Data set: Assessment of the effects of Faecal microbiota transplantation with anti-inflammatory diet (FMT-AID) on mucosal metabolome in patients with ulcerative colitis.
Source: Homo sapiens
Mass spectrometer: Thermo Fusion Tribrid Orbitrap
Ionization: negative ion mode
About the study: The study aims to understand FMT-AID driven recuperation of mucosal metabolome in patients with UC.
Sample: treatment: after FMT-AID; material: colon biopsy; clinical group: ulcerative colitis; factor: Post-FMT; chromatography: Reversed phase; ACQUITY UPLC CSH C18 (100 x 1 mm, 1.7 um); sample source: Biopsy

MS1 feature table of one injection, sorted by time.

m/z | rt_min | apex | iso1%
481.0907 | 4.39 | 1.8e4 | -
472.0780 | 4.39 | 1.6e4 | -
496.0553 | 4.39 | 1.6e4 | -
542.2583 | 4.39 | 1.6e4 | -
85.0293 | 4.39 | 1.5e4 | -
284.0657 | 4.39 | 1.3e4 | -
389.1681 | 4.39 | 1.0e4 | -
480.0298 | 4.39 | 7.9e3 | -
196.0615 | 4.39 | 7.2e3 | -
437.5826 | 4.42 | 8.3e4 | 34
158.0458 | 4.42 | 6.9e4 | -
445.5801 | 4.42 | 6.1e4 | 33
609.1081 | 4.42 | 4.9e4 | 24
655.1137 | 4.42 | 3.9e4 | -
312.0024 | 4.42 | 3.4e4 | -
300.1818 | 4.42 | 2.6e4 | -
65.2362 | 4.42 | 2.6e4 | -
426.0692 | 4.42 | 2.1e4 | -
399.1511 | 4.42 | 1.4e4 | -
314.1360 | 4.42 | 1.3e4 | -
423.9880 | 4.42 | 1.1e4 | -
173.0455 | 4.42 | 1.0e4 | -
296.1002 | 4.45 | 5.5e4 | -
235.0726 | 4.45 | 4.0e4 | -
639.1188 | 4.45 | 2.8e4 | -
404.9823 | 4.45 | 2.1e4 | -
418.1946 | 4.45 | 1.8e4 | -
358.9767 | 4.45 | 1.3e4 | -
656.3266 | 4.45 | 1.3e4 | -
342.1057 | 4.45 | 1.2e4 | -
192.0137 | 4.45 | 1.1e4 | -
104.0351 | 4.45 | 7.6e3 | -
395.0071 | 4.48 | 5.5e4 | -
320.0519 | 4.48 | 2.6e4 | -
181.0367 | 4.48 | 1.4e4 | -
248.0236 | 4.51 | 7.5e4 | -
409.1368 | 4.51 | 3.5e4 | -
366.1309 | 4.51 | 2.6e4 | -
490.9823 | 4.51 | 2.2e4 | -
265.0832 | 4.51 | 1.7e4 | -
97.0657 | 4.51 | 1.5e4 | -
381.1894 | 4.51 | 1.1e4 | -
155.0349 | 4.51 | 9.7e3 | -
233.9470 | 4.51 | 8.4e3 | -
139.0035 | 4.51 | 7.8e3 | -
673.0796 | 4.54 | 4.1e4 | -
402.1997 | 4.54 | 2.6e4 | -
470.2259 | 4.54 | 2.2e4 | -
269.0603 | 4.54 | 1.8e4 | -
302.1182 | 4.54 | 1.6e4 | -
289.9370 | 4.54 | 9.0e3 | -
208.9340 | 4.54 | 8.6e3 | -
669.0974 | 4.54 | 8.0e3 | -
263.0093 | 4.57 | 8.1e4 | -
294.0846 | 4.57 | 7.0e4 | -
304.0788 | 4.57 | 5.9e4 | -
90.9939 | 4.57 | 4.7e4 | -
277.0599 | 4.57 | 4.2e4 | -
219.0776 | 4.57 | 4.1e4 | -
241.0831 | 4.57 | 4.1e4 | -
301.1519 | 4.57 | 2.7e4 | -
440.2881 | 4.57 | 2.7e4 | -
284.0558 | 4.57 | 1.9e4 | -
353.8962 | 4.57 | 1.9e4 | -
352.1151 | 4.57 | 1.6e4 | -
279.0569 | 4.57 | 1.5e4 | -
281.0893 | 4.57 | 1.3e4 | -
167.0349 | 4.57 | 1.1e4 | -
248.0781 | 4.57 | 1.1e4 | -
116.9142 | 4.57 | 9.1e3 | -
112.0038 | 4.57 | 8.7e3 | -
160.0437 | 4.57 | 7.6e3 | -
324.5294 | 4.57 | 7.3e3 | -
225.0171 | 4.57 | 6.3e3 | -
285.9087 | 4.60 | 8.8e4 | -
164.0352 | 4.60 | 8.4e4 | -
626.2432 | 4.60 | 4.7e4 | 22
327.1676 | 4.60 | 3.5e4 | -
209.9269 | 4.60 | 1.3e4 | -
161.9356 | 4.60 | 1.3e4 | -
456.0826 | 4.60 | 9.3e3 | -
283.8931 | 4.60 | 8.4e3 | -
259.9338 | 4.60 | 8.3e3 | -
428.0729 | 4.60 | 6.3e3 | -
406.0911 | 4.63 | 9.1e4 | 19
394.1121 | 4.63 | 7.0e4 | -
271.0760 | 4.63 | 4.1e4 | -
205.0718 | 4.63 | 3.4e4 | -
752.3591 | 4.63 | 2.4e4 | 39
414.2725 | 4.63 | 1.6e4 | -
293.1145 | 4.63 | 1.4e4 | -
362.1014 | 4.63 | 1.3e4 | -
353.1833 | 4.63 | 1.2e4 | -
352.8538 | 4.63 | 1.2e4 | -
633.0869 | 4.63 | 1.1e4 | -
674.0828 | 4.63 | 1.1e4 | -
389.1205 | 4.63 | 1.0e4 | -
447.2100 | 4.63 | 9.6e3 | -
143.9353 | 4.63 | 8.6e3 | -
72.3441 | 4.63 | 8.4e3 | -
